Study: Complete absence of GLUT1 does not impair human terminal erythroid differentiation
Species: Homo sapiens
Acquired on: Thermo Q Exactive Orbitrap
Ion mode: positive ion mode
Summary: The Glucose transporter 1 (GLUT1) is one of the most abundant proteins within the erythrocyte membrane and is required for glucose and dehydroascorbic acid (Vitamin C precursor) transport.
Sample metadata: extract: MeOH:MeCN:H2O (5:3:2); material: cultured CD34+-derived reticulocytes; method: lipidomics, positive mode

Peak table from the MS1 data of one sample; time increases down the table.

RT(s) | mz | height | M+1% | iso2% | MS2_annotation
20 | 267.0969 | 1.6e6 | - | - |
20 | 331.2086 | 1.2e6 | - | - |
20 | 144.9273 | 1.2e6 | - | - |
20 | 160.9012 | 8.3e5 | - | - |
20 | 292.9592 | 7.8e5 | - | - |
20 | 347.1827 | 7.7e5 | - | - |
20 | 242.9615 | 6.7e5 | - | - |
20 | 158.9219 | 5.5e5 | - | - |
20 | 325.1407 | 2.8e5 | - | - |
20 | 191.0765 | 2.5e5 | - | - |
20 | 635.1403 | 2.2e5 | - | - |
20 | 309.1677 | 2.1e5 | - | - |
21 | 328.2115 | 3.9e5 | - | - |
21 | 613.1586 | 2.8e5 | - | - |
21 | 349.1617 | 2.4e5 | - | - |
21 | 379.1305 | 2.4e5 | - | - |
21 | 275.1638 | 2.3e5 | - | - |
21 | 411.2961 | 2.3e5 | - | - |
21 | 348.0700 | 2.2e5 | - | - |
21 | 450.0179 | 2.0e5 | - | - |
21 | 315.1556 | 1.8e5 | - | - |
21 | 397.1407 | 1.8e5 | - | - |
22 | 311.1849 | 4.6e6 | 18 | - |
22 | 333.1668 | 3.2e6 | 18 | - |
22 | 349.1408 | 1.8e6 | 19 | - |
22 | 355.1487 | 1.3e6 | 18 | - |
22 | 371.1226 | 1.1e6 | 17 | - |
22 | 209.1171 | 8.2e5 | - | - | C12H17O3+
22 | 237.1119 | 6.8e5 | - | - | C13H17O4+
22 | 293.1738 | 6.1e5 | - | - |
22 | 453.1256 | 4.8e5 | - | - |
22 | 437.1518 | 4.0e5 | - | - |
22 | 387.0967 | 2.6e5 | - | - |
22 | 331.1512 | 2.2e5 | - | - |
22 | 519.1548 | 2.2e5 | - | - |
22 | 535.1287 | 1.9e5 | - | - |
22 | 469.0998 | 1.8e5 | - | - |
24 | 379.1513 | 1.3e6 | - | - |
24 | 363.1774 | 4.0e5 | - | - |
24 | 267.1224 | 4.0e5 | - | - |
24 | 428.0364 | 3.1e5 | - | - |
24 | 341.1956 | 2.3e5 | - | - |
25 | 295.1900 | 8.8e5 | - | - |
25 | 333.1461 | 2.0e5 | - | - |
25 | 312.2165 | 1.9e5 | - | - |
25 | 508.0028 | 1.9e5 | - | - |
25 | 219.1014 | 1.8e5 | - | - |
26 | 339.1540 | 3.4e6 | 19 | - |
26 | 355.1278 | 2.0e6 | 19 | 7 |
26 | 421.1569 | 6.6e5 | 19 | - |
26 | 437.1309 | 5.6e5 | 19 | - |
26 | 369.0660 | 5.6e5 | - | - |
26 | 371.1019 | 4.1e5 | - | - |
26 | 503.1599 | 3.1e5 | - | - |
26 | 287.0630 | 2.6e5 | - | - |
26 | 519.1343 | 2.3e5 | - | - |
26 | 435.0952 | 2.3e5 | - | - |
26 | 451.0690 | 2.1e5 | - | - |
26 | 517.0983 | 1.8e5 | - | - |
28 | 353.0920 | 7.5e5 | - | - |
28 | 189.0861 | 6.6e5 | - | - |
28 | 271.0890 | 4.2e5 | - | - |
29 | 352.2480 | 7.4e5 | 22 | - | C20H34NO4+
29 | 467.2040 | 4.5e5 | 23 | - |
30 | 423.1777 | 3.2e5 | - | - |
30 | 374.2300 | 2.4e5 | - | - |
30 | 451.2091 | 1.8e5 | 22 | - |
31 | 239.1277 | 6.6e5 | - | - | C13H19O4+
31 | 317.1722 | 5.4e5 | 16 | - |
31 | 221.1172 | 3.3e5 | - | - |
31 | 445.2330 | 2.6e5 | - | - |
31 | 425.1358 | 2.4e5 | - | - |
33 | 225.1484 | 2.0e6 | - | - |
35 | 357.1491 | 2.7e5 | - | - |
37 | 366.2635 | 8.6e5 | 25 | - |
37 | 503.1390 | 4.8e5 | - | - |
37 | 404.2193 | 4.6e5 | - | - |
37 | 341.1752 | 3.8e5 | - | - |
37 | 289.1771 | 2.3e5 | - | - |
37 | 281.1746 | 2.0e5 | - | - |
38 | 323.1589 | 1.6e7 | 19 | 2 |
38 | 339.1329 | 9.6e6 | 19 | 7 |
38 | 601.3468 | 6.5e6 | 39 | 8 |
38 | 317.1510 | 4.3e6 | 20 | 7 |
38 | 617.3206 | 3.5e6 | 39 | 10 |
38 | 355.1067 | 1.9e6 | 18 | 13 |
38 | 639.3025 | 1.6e6 | 37 | 10 |
38 | 424.3164 | 8.1e5 | 24 | - |
38 | 227.1275 | 6.8e5 | 11 | - |
38 | 149.0596 | 6.8e5 | 10 | - |
38 | 633.2944 | 4.5e5 | - | - |
38 | 595.3298 | 3.9e5 | - | - |
38 | 381.1175 | 3.8e5 | 20 | 42 |
38 | 443.1177 | 3.6e5 | 18 | - |
38 | 655.2764 | 3.4e5 | - | - |
38 | 397.0915 | 3.3e5 | 19 | 39 |
38 | 437.1102 | 3.2e5 | - | - |
38 | 377.1383 | 2.6e5 | - | - |
38 | 939.4718 | 2.4e5 | - | - |
38 | 459.0917 | 2.4e5 | 18 | - |
38 | 681.2871 | 2.3e5 | - | - |
38 | 388.2449 | 2.1e5 | - | - |
38 | 219.1741 | 2.0e5 | - | - |
38 | 399.1442 | 1.9e5 | 25 | - |
38 | 697.2607 | 1.8e5 | - | - |
39 | 296.2216 | 2.0e7 | 19 | 2 |
39 | 301.1768 | 4.0e6 | 19 | - |
39 | 623.3286 | 2.3e6 | 37 | 7 |
39 | 167.0701 | 1.6e6 | 11 | - |
39 | 283.1900 | 6.4e5 | 14 | - |
39 | 223.1326 | 5.1e5 | - | - | C13H19O3+
39 | 377.1629 | 3.6e5 | 25 | - |
39 | 376.1412 | 3.6e5 | - | - |
39 | 364.1853 | 3.5e5 | - | - |
39 | 361.1855 | 3.3e5 | 24 | - |
39 | 923.4980 | 3.3e5 | - | - |
39 | 358.1684 | 2.7e5 | 21 | - |
40 | 405.1619 | 2.1e6 | 21 | - |
40 | 421.1357 | 1.4e6 | 21 | - |
40 | 487.1650 | 6.1e5 | - | - |
43 | 473.2642 | 1.7e6 | 28 | - |
43 | 186.9952 | 5.3e5 | - | - |
43 | 415.2110 | 3.6e5 | 26 | - |
43 | 453.1667 | 3.0e5 | 24 | - |
43 | 202.9690 | 2.1e5 | - | - |
44 | 268.9980 | 8.1e5 | - | - |
44 | 195.1014 | 3.5e5 | - | - |
44 | 417.2243 | 2.1e5 | - | - |
44 | 451.2208 | 1.7e5 | - | - |
46 | 267.1221 | 3.5e7 | 15 | 2 |
46 | 341.1952 | 1.7e7 | 20 | 2 |
46 | 414.2842 | 1.3e7 | 24 | 4 |
46 | 285.1327 | 1.3e7 | 15 | 2 |
46 | 435.2136 | 1.2e7 | 25 | 6 |
46 | 397.2578 | 1.1e7 | 24 | 4 |
46 | 419.2395 | 1.0e7 | 24 | 4 |
46 | 323.1846 | 8.3e6 | 19 | 2 |
46 | 455.3107 | 2.2e6 | 27 | - | C24H43N2O6+
46 | 259.1689 | 1.8e6 | 19 | - | C17H23O2+
46 | 379.2472 | 9.1e5 | 21 | - |
46 | 163.1111 | 4.6e5 | - | - |
46 | 395.2422 | 3.4e5 | 23 | - |
46 | 594.1595 | 2.9e5 | - | - |
46 | 501.2429 | 2.8e5 | - | - |
46 | 219.1740 | 2.7e5 | - | - |
46 | 205.1220 | 2.6e5 | - | - |
46 | 358.2215 | 2.4e5 | - | - |
46 | 442.3155 | 2.3e5 | - | - |
47 | 272.2579 | 3.4e5 | - | - |
47 | 357.2781 | 2.0e5 | - | - |
48 | 165.0509 | 3.4e5 | - | - |
48 | 343.2951 | 2.8e5 | - | - |
49 | 370.2585 | 1.2e6 | 21 | - |
49 | 391.1876 | 4.4e5 | 22 | - |
49 | 375.2138 | 3.8e5 | - | - |
49 | 223.0963 | 3.7e5 | - | - |
49 | 241.1067 | 3.4e5 | - | - |
49 | 297.1694 | 2.0e5 | - | - |
49 | 453.4159 | 1.9e5 | - | - |
56 | 181.0283 | 3.9e5 | - | - |
57 | 200.2372 | 2.3e5 | 14 | - |
59 | 223.0636 | 2.9e5 | - | - |
64 | 214.2529 | 1.2e6 | 16 | - |
68 | 304.2997 | 3.2e6 | 23 | 2 | C21H38N [M]+
68 | 230.2478 | 9.9e5 | 15 | - |
70 | 184.0818 | 6.0e5 | - | - |
70 | 199.9990 | 4.9e5 | 7 | - |
70 | 200.0593 | 3.3e5 | - | - |
74 | 495.4269 | 3.0e5 | - | - |
74 | 492.3895 | 2.9e5 | - | - |
74 | 460.2937 | 2.4e5 | - | - |
74 | 512.4158 | 1.7e5 | - | - |
75 | 448.3632 | 5.2e5 | - | - |
75 | 528.4108 | 2.0e5 | - | - |
75 | 489.3898 | 1.7e5 | - | - | C26H53N2O6+
77 | 484.3843 | 2.1e5 | - | - |
78 | 149.0233 | 5.2e5 | - | - | C8H5O3+
78 | 244.1393 | 3.0e5 | - | - |
78 | 301.1410 | 2.9e5 | 20 | - |
78 | 267.1719 | 2.4e5 | - | - |
78 | 440.3582 | 2.3e5 | - | - |
78 | 219.2107 | 1.8e5 | - | - |
78 | 241.0858 | 1.6e5 | - | - |
79 | 396.3320 | 1.8e5 | - | - |
79 | 373.2225 | 1.7e5 | - | - |
82 | 882.5679 | 1.9e5 | - | - |
86 | 228.2685 | 7.3e5 | 15 | - | C15H34N+
88 | 424.3417 | 2.8e6 | 27 | - | C25H46NO4+
88 | 448.3419 | 1.3e6 | - | - | CAR 20:4, C27H45NO4 [M+H]+
88 | 498.3998 | 2.1e5 | - | - |
90 | 380.2557 | 7.0e5 | 19 | - | SPBP 18:1;O2, C18H38NO5P [M+H]+
90 | 454.3736 | 1.8e5 | - | - |
90 | 452.2769 | 1.8e5 | - | - |
91 | 332.3309 | 2.6e6 | 24 | 3 |
91 | 297.0823 | 3.2e5 | - | - |
91 | 351.3367 | 2.7e5 | - | - |
91 | 223.0635 | 2.0e5 | - | - |
92 | 242.2840 | 1.4e6 | 17 | - |
92 | 544.3397 | 4.9e5 | 32 | - |
92 | 541.3516 | 3.8e5 | 36 | - |
